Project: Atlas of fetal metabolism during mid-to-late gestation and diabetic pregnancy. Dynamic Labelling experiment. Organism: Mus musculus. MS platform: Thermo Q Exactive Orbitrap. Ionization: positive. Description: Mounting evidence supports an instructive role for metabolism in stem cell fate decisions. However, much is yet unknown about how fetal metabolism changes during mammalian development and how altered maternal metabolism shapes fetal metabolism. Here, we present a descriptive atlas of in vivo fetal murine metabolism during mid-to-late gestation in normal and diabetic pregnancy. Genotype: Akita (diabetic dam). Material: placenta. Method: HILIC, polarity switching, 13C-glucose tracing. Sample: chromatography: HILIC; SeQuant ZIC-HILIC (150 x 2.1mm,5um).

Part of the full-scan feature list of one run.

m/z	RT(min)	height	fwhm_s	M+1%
205.092	12.33	1.1e4	20	-
340.881	12.33	1.0e4	131	-
162.125	12.33	8.1e3	17	-
143.118	12.33	7.4e3	20	-
300.927	12.33	4.9e3	162	-
245.084	12.33	3.9e3	13	-
362.021	12.33	3.6e3	111	-
187.107	12.33	3.3e3	141	-
268.103	12.33	2.9e3	34	-
197.117	12.33	2.8e3	54	-
242.877	12.33	2.2e3	30	-
304.898	12.38	1.7e4	134	-
194.098	12.38	3.3e3	70	-
130.957	12.38	2.4e3	27	-
202.933	12.44	6.2e3	131	-
380.873	12.44	4.9e3	124	-
76.076	12.44	3.6e3	17	-
271.226	12.44	2.5e3	47	-
132.076	12.50	4.2e4	17	-
117.102	12.50	2.7e4	27	-
344.891	12.50	7.8e3	127	-
103.087	12.50	6.1e3	37	-
140.971	12.50	3.9e3	80	-
219.982	12.50	2.5e3	23	-
171.120	12.50	2.4e3	23	-
296.050	12.55	5.5e3	134	-
202.068	12.55	4.8e3	84	-
426.839	12.55	4.5e3	43	-
203.052	12.55	4.4e3	20	-
137.045	12.55	3.4e3	27	-
141.102	12.55	2.6e3	44	-
322.076	12.60	8.9e4	13	-
344.057	12.60	7.9e4	13	-
664.783	12.60	2.9e4	33	79
366.039	12.60	2.6e4	13	-
304.065	12.60	2.3e4	13	-
378.899	12.60	5.6e3	80	-
391.959	12.60	3.3e3	90	-
265.917	12.60	2.5e3	44	-
206.151	12.66	3.9e4	20	22
374.902	12.66	2.1e4	110	-
316.187	12.66	5.3e3	84	-
136.087	12.66	2.7e3	30	-
438.840	12.72	8.9e3	77	-
452.879	12.72	8.4e3	87	-
375.936	12.72	6.1e3	93	-
335.156	12.72	5.9e3	83	-
149.096	12.72	2.8e3	27	-
144.043	12.77	3.2e3	60	-
147.168	12.77	2.8e3	33	-
112.076	12.83	1.9e4	13	-
403.003	12.83	9.4e3	16	-
231.068	12.88	8.2e4	29	8
143.081	12.88	5.7e3	112	-
472.985	12.88	5.5e3	23	-
571.090	12.88	5.5e3	23	-
129.138	12.88	5.3e3	238	-
590.952	12.88	4.3e3	29	-
354.034	12.88	4.3e3	73	-
151.085	12.88	3.8e3	43	-
186.086	12.88	3.5e3	39	-
314.178	12.88	3.2e3	26	-
393.284	12.88	3.1e3	59	-
133.086	12.88	3.1e3	13	-
147.108	12.94	5.6e4	19	-
212.086	12.94	4.0e4	20	-
184.090	12.94	4.0e4	23	-
399.155	12.94	3.9e4	19	20
207.050	12.94	3.8e4	23	-
130.081	12.94	3.6e4	19	10
402.163	12.94	2.7e4	19	-
147.105	12.94	2.1e4	19	-
465.126	12.94	1.9e4	19	-
212.081	12.94	1.8e4	23	-
311.034	12.94	1.7e4	19	-
147.103	12.94	1.3e4	16	-
212.080	12.94	1.1e4	86	-
130.079	12.94	1.1e4	20	-
247.042	12.94	9.8e3	26	-
289.052	12.94	9.5e3	13	-
479.121	12.94	9.5e3	16	-
273.067	12.94	9.3e3	23	-
337.181	12.94	8.3e3	13	-
469.014	12.94	8.2e3	13	-
445.163	12.94	6.7e3	26	-
258.109	12.94	6.3e3	46	-
130.065	12.94	6.2e3	56	-
633.213	12.94	6.1e3	13	-
135.080	12.94	6.0e3	297	-
389.011	12.94	5.8e3	16	-
424.144	12.94	5.7e3	19	-
333.016	12.94	5.5e3	33	-
85.065	12.94	5.2e3	33	-
300.194	12.94	5.1e3	13	-
568.972	12.94	3.9e3	19	-
156.042	12.94	3.5e3	26	-
299.257	12.94	3.0e3	202	-
214.179	12.94	2.5e3	36	-
527.249	12.99	8.5e4	16	20
148.109	12.99	6.1e4	23	-
185.068	12.99	5.9e4	16	-
212.084	12.99	4.3e4	26	-
112.076	12.99	3.6e4	19	-
101.107	12.99	3.5e4	19	-
212.105	12.99	3.1e4	79	-
297.040	12.99	2.4e4	29	-
215.094	12.99	2.2e4	26	-
315.199	12.99	2.1e4	13	-
363.045	12.99	2.0e4	23	-
385.027	12.99	1.8e4	26	-
131.083	12.99	1.8e4	19	-
293.217	12.99	1.6e4	13	-
423.181	12.99	1.3e4	19	-
375.136	12.99	1.2e4	16	-
189.081	12.99	1.1e4	19	-
152.068	12.99	1.1e4	19	-
111.092	12.99	1.1e4	23	-
417.121	12.99	1.1e4	16	-
413.163	12.99	9.8e3	13	-
553.113	12.99	9.7e3	16	-
567.241	12.99	9.7e3	16	-
285.068	12.99	7.8e3	19	-
225.090	12.99	7.4e3	16	-
603.230	12.99	6.9e3	13	-
481.014	12.99	6.9e3	26	-
505.118	12.99	6.6e3	19	-
307.050	12.99	6.2e3	19	-
283.174	12.99	6.1e3	93	-
425.019	12.99	5.9e3	19	-
620.965	12.99	5.8e3	26	-
221.016	12.99	5.7e3	109	-
209.059	12.99	5.6e3	79	-
99.092	12.99	5.4e3	42	-
229.073	12.99	5.1e3	13	-
370.232	12.99	4.9e3	119	-
238.179	12.99	4.4e3	211	-
294.205	12.99	3.6e3	46	-
113.096	12.99	3.5e3	69	-
156.110	12.99	3.4e3	46	-
490.994	12.99	3.4e3	26	-
149.132	12.99	3.0e3	103	-
72.081	13.04	5.6e4	36	-
214.646	13.04	2.4e4	19	34
236.072	13.04	2.2e4	53	-
212.103	13.04	2.1e4	52	-
502.996	13.04	1.4e4	23	-
130.093	13.04	1.2e4	23	-
144.993	13.04	8.8e3	36	-
170.091	13.04	6.8e3	19	-
570.249	13.04	6.1e3	13	-
207.091	13.04	6.0e3	23	-
188.128	13.04	4.7e3	36	-
121.065	13.04	4.5e3	29	-
369.055	13.04	4.3e3	16	-
183.138	13.04	4.3e3	205	-
212.061	13.04	3.7e3	23	-
215.102	13.04	3.5e3	26	-
108.044	13.04	3.5e3	205	-
128.070	13.10	4.3e4	39	-
337.032	13.10	1.7e4	39	-
112.109	13.10	9.9e3	56	-
203.150	13.10	9.2e3	23	-
249.034	13.10	3.9e3	26	-
241.215	13.10	3.6e3	23	-
138.066	13.15	4.2e3	26	-
209.153	13.15	3.8e3	20	-
140.107	13.21	4.4e3	33	-
406.201	13.21	3.9e3	16	-
144.043	13.21	3.4e3	26	-
204.133	13.26	4.3e3	13	-
185.128	13.32	1.4e4	26	-
369.248	13.32	1.3e4	30	-
140.070	13.37	4.0e3	20	-
357.248	13.43	4.6e4	26	20
179.128	13.43	4.0e4	26	19
146.165	13.43	3.0e4	777	-
70.065	13.43	1.4e4	10	-
174.123	13.43	5.9e3	16	-
154.044	13.43	5.8e3	595	-
218.936	13.43	5.3e3	23	-
101.071	13.43	4.6e3	23	-
213.638	13.43	3.7e3	13	-
132.076	13.48	4.2e4	16	-
228.195	13.48	1.8e4	648	-
186.911	13.48	1.3e4	136	-
260.171	13.48	9.9e3	20	-
185.117	13.48	6.4e3	62	-
185.153	13.48	5.6e3	56	-
388.252	13.48	4.9e3	20	-
386.205	13.53	8.4e4	20	18
157.108	13.53	4.6e4	27	-
178.129	13.53	2.9e4	20	20
179.089	13.53	2.8e4	20	-
70.065	13.53	2.7e4	10	-
114.102	13.53	2.2e4	27	-
213.074	13.53	1.4e4	16	-
180.074	13.53	1.0e4	16	-
140.959	13.53	6.9e3	196	-
166.107	13.53	6.2e3	788	-
150.112	13.53	5.6e3	242	-
